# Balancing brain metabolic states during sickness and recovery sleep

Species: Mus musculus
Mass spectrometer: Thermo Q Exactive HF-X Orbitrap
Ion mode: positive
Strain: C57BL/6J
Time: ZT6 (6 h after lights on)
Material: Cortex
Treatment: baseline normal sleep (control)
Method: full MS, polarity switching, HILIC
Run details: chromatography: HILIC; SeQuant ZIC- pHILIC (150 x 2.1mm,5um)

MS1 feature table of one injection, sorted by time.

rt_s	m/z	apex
9	194.0845	4.6e6
9	83.0603	1.1e6
14	115.0502	2.8e5
15	85.0760	3.1e6
15	110.0713	1.4e6
15	84.0556	8.7e5
15	103.0866	8.2e5
15	99.0553	7.4e5
15	126.1025	6.5e5
15	153.1135	3.5e5
15	115.0866	3.0e5
15	101.0346	2.9e5
15	87.0553	2.5e5
16	98.0713	4.0e6
16	112.0869	2.7e6
16	140.0818	1.9e6
16	137.0822	1.5e6
16	97.0760	1.4e6
16	138.0662	1.2e6
16	126.0662	1.0e6
16	113.0709	1.0e6
16	122.0713	9.3e5
16	179.0927	9.1e5
16	123.0665	8.2e5
16	136.0869	7.5e5
16	156.0768	7.5e5
16	155.0928	7.4e5
16	102.0662	7.3e5
16	154.0975	6.5e5
16	73.0760	6.4e5
16	170.0923	6.3e5
16	165.0771	6.2e5
16	152.0818	6.0e5
16	167.0927	5.9e5
16	95.0604	5.8e5
16	128.0819	5.8e5
16	163.0978	5.6e5
16	117.0658	5.4e5
16	149.0822	5.3e5
16	100.0505	5.2e5
16	125.0822	5.1e5
16	142.0611	4.7e5
16	153.0771	4.3e5
16	127.0866	4.1e5
16	130.0975	4.0e5
16	139.0978	3.7e5
16	191.0927	3.7e5
16	150.0662	3.2e5
16	206.1033	3.0e5
16	131.0815	3.0e5
16	202.1084	2.9e5
16	184.1080	2.8e5
16	143.0815	2.6e5
17	194.0845	4.7e6
28	194.0845	4.5e6
34	239.1388	4.6e6
36	212.0891	3.0e5
37	212.0985	6.8e5
37	85.0760	3.1e5
40	194.0845	4.6e6
42	212.0704	2.6e5
44	85.0760	1.2e6
44	103.0865	3.9e5
44	76.0393	2.7e5
46	125.0709	4.0e6
48	132.1018	1.5e6
48	136.0215	9.8e5
50	85.0760	7.0e5
54	194.0845	4.8e6
54	239.1388	4.6e6
54	112.0869	6.7e5
54	137.0821	2.8e5
55	85.0760	9.3e5
55	103.0865	4.5e5
57	212.0901	3.6e5
61	103.0865	1.1e6
61	110.0713	5.5e5
61	84.0556	4.5e5
63	239.1388	4.9e6
68	212.0709	2.6e5
71	194.0845	5.3e6
72	98.0712	1.4e6
72	112.0868	1.1e6
72	85.0760	8.7e5
72	110.0712	6.3e5
72	97.0760	5.3e5
72	122.0712	5.0e5
72	212.0891	3.2e5
72	136.0869	2.8e5
72	578.3597	2.7e5
73	385.2732	2.7e6
73	671.3101	7.2e5
73	884.5429	6.0e5
73	766.5583	2.9e5
74	475.2967	1.8e6
74	577.5185	1.1e6
74	492.3232	7.8e5
74	460.2934	7.6e5
74	655.3152	5.6e5
74	672.3414	5.6e5
